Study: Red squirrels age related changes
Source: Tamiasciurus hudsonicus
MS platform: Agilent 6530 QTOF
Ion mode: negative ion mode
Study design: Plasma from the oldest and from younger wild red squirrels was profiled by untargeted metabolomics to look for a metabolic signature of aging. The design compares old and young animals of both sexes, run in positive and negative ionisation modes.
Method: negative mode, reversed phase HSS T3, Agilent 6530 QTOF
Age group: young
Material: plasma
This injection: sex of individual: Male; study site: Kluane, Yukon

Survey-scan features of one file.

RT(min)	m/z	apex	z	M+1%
0.42	164.929	1.7e3	-	-
0.48	259.817	1.3e3	-	-
0.49	219.846	1.3e3	-	-
0.50	164.836	3.0e3	-	-
0.50	197.808	2.0e3	-	-
0.50	195.810	1.6e3	-	-
0.50	138.917	1.1e3	-	-
0.50	274.956	1.8e3	-	-
0.51	272.958	6.3e3	-	-
0.51	114.989	3.9e3	-	-
0.51	192.928	2.6e3	-	-
0.51	262.929	2.5e3	1	31
0.51	288.935	2.4e3	-	-
0.51	161.043	1.3e3	-	-
0.51	170.832	1.3e3	-	-
0.51	194.924	1.2e3	-	-
0.52	216.937	2.9e3	-	-
0.52	145.098	2.1e3	-	-
0.52	408.934	2.0e3	-	-
0.52	284.924	2.0e3	-	-
0.52	218.933	1.6e3	-	-
0.52	131.083	1.1e3	-	-
0.53	396.891	2.7e3	-	-
0.53	281.073	2.3e3	-	-
0.53	378.917	2.2e3	-	-
0.53	199.070	2.0e3	-	-
0.53	394.890	2.0e3	-	-
0.53	296.951	1.9e3	-	-
0.53	446.905	1.6e3	-	-
0.53	532.867	1.5e3	-	-
0.53	600.852	1.5e3	-	-
0.53	328.904	1.4e3	-	-
0.53	310.930	1.4e3	-	-
0.53	464.875	1.2e3	-	-
0.54	634.891	6.2e3	1	22
0.54	702.878	4.7e3	-	-
0.54	770.868	3.4e3	-	-
0.54	417.048	3.3e3	-	-
0.54	553.023	3.2e3	1	18
0.54	485.036	3.1e3	-	-
0.54	630.886	2.8e3	-	-
0.54	838.853	2.7e3	-	-
0.54	562.898	2.2e3	-	-
0.54	582.878	2.1e3	-	-
0.54	906.842	1.9e3	-	-
0.54	494.912	1.9e3	-	-
0.54	471.020	1.7e3	-	-
0.54	718.856	1.7e3	-	-
0.54	335.045	1.5e3	-	-
0.54	426.924	1.4e3	-	-
0.55	621.011	4.4e3	1	18
0.55	688.997	4.2e3	-	-
0.55	756.984	3.5e3	-	-
0.55	824.967	2.8e3	-	-
0.55	883.845	2.8e3	-	-
0.55	674.981	2.7e3	-	-
0.55	781.865	2.7e3	-	-
0.55	951.835	2.7e3	-	-
0.55	349.060	2.7e3	-	-
0.55	849.850	2.6e3	-	-
0.55	892.955	2.3e3	-	-
0.55	539.006	2.0e3	-	-
0.55	742.966	2.0e3	-	-
0.55	985.827	1.9e3	-	-
0.55	925.823	1.9e3	-	-
0.55	813.857	1.7e3	-	-
0.55	974.835	1.6e3	-	-
0.55	891.831	1.6e3	-	-
0.55	403.032	1.6e3	-	-
0.55	789.847	1.6e3	-	-
0.55	959.822	1.5e3	-	-
0.55	823.847	1.5e3	-	-
0.55	993.815	1.4e3	-	-
0.55	884.347	1.4e3	-	-
0.55	779.862	1.3e3	-	-
0.55	782.363	1.1e3	-	-
0.55	983.826	1.1e3	-	-
0.55	850.351	1.1e3	-	-
0.55	745.867	1.1e3	-	-
0.55	725.374	6.1e3	-	-
0.55	332.921	5.7e3	-	-
0.55	698.871	4.9e3	-	-
0.55	264.934	3.5e3	-	-
0.55	937.326	3.3e3	-	-
0.55	971.317	3.1e3	-	-
0.55	971.839	2.8e3	-	-
0.55	741.852	2.1e3	-	-
0.56	855.830	5.9e3	-	-
0.56	753.850	5.8e3	-	-
0.56	787.844	5.5e3	-	-
0.56	128.959	1.4e3	-	-
0.57	526.860	4.7e3	-	-
0.58	484.792	6.1e3	-	-
0.58	538.753	5.7e3	-	-
0.58	172.941	5.5e3	-	-
0.58	358.844	5.4e3	-	-
0.58	620.763	4.8e3	-	-
0.58	232.898	3.0e3	-	-
0.59	600.708	6.1e3	-	-
0.59	542.749	5.5e3	-	-
0.59	470.766	4.7e3	-	-
0.59	416.802	4.5e3	-	-
0.60	162.912	5.2e3	-	-
0.61	962.475	1.1e3	-	-
0.65	225.988	1.3e3	-	-
0.65	283.952	5.9e3	-	-
0.65	281.955	5.7e3	-	-
0.65	341.912	5.3e3	-	-
0.65	188.023	4.1e3	-	-
0.65	339.914	3.8e3	-	-
0.65	272.953	3.8e3	-	-
0.65	303.938	3.6e3	-	-
0.65	247.977	2.5e3	-	-
0.65	245.045	2.2e3	-	-
0.65	457.829	2.0e3	-	-
0.65	108.902	1.8e3	-	-
0.65	368.866	1.5e3	-	-
0.65	307.934	1.3e3	-	-
0.65	168.858	1.2e3	-	-
0.66	89.025	6.3e3	-	-
0.66	88.041	5.9e3	-	-
0.66	245.981	4.2e3	-	-
0.66	152.992	4.1e3	-	-
0.66	305.935	3.9e3	-	-
0.66	250.953	3.9e3	-	-
0.66	252.944	2.3e3	-	-
0.66	413.026	2.3e3	-	-
0.66	247.047	2.0e3	-	-
0.66	415.023	1.9e3	-	-
0.66	75.010	1.8e3	-	-
0.66	471.960	1.3e3	-	-
0.67	354.045	4.7e3	-	-
0.67	189.087	3.7e3	-	-
0.67	161.045	3.6e3	-	-
0.67	214.066	3.2e3	-	-
0.67	164.836	2.8e3	-	-
0.67	493.000	2.7e3	-	-
0.67	308.097	2.5e3	-	-
0.67	356.117	2.3e3	-	-
0.67	453.088	2.2e3	-	-
0.67	103.004	2.2e3	-	-
0.67	154.058	2.0e3	-	-
0.67	71.015	1.9e3	-	-
0.67	571.005	1.8e3	-	-
0.67	455.085	1.7e3	-	-
0.67	176.055	1.6e3	-	-
0.67	59.015	1.6e3	-	-
0.67	477.064	1.5e3	-	-
0.67	364.116	1.5e3	-	-
0.67	527.007	1.4e3	-	-
0.67	381.105	1.3e3	-	-
0.67	322.015	1.2e3	-	-
0.67	420.123	1.1e3	-	-
0.68	226.971	6.1e3	-	-
0.68	269.055	5.7e3	-	-
0.68	209.066	5.5e3	-	-
0.68	403.955	4.9e3	-	-
0.68	236.076	4.6e3	-	-
0.68	401.959	4.5e3	-	-
0.68	169.011	4.3e3	-	-
0.68	159.077	3.6e3	-	-
0.68	161.009	3.6e3	-	-
0.68	231.048	3.3e3	-	-
0.68	332.065	3.2e3	-	-
0.68	459.139	3.0e3	-	-
0.68	203.102	3.0e3	-	-
0.68	155.009	3.0e3	-	-
0.68	469.046	2.7e3	-	-
0.68	539.137	2.4e3	-	-
0.68	134.071	2.1e3	-	-
0.68	551.105	2.1e3	-	-
0.68	178.061	2.1e3	-	-
0.68	459.916	1.9e3	-	-
0.68	114.054	1.8e3	-	-
0.68	230.069	1.6e3	-	-
0.68	393.115	1.6e3	-	-
0.68	347.080	1.6e3	-	-
0.68	493.144	1.5e3	-	-
0.68	252.052	1.5e3	-	-
0.68	117.020	1.5e3	-	-
0.68	374.992	1.4e3	-	-
0.68	477.145	1.3e3	-	-
0.68	240.077	1.3e3	-	-
0.68	143.036	1.3e3	-	-
0.68	391.100	1.3e3	-	-
0.68	278.057	1.2e3	-	-
0.69	190.973	6.2e3	-	-
0.69	201.802	6.0e3	-	-
0.69	207.049	4.8e3	-	-
0.69	324.094	4.6e3	-	-
0.69	126.019	4.0e3	-	-
0.69	212.954	2.5e3	-	-
0.69	353.154	2.3e3	-	-
0.69	495.001	2.2e3	-	-
0.69	201.989	2.2e3	-	-
0.69	461.914	2.1e3	-	-
0.69	270.911	1.8e3	-	-
0.69	329.106	1.5e3	-	-
0.69	320.078	1.5e3	-	-
0.69	240.008	1.5e3	-	-
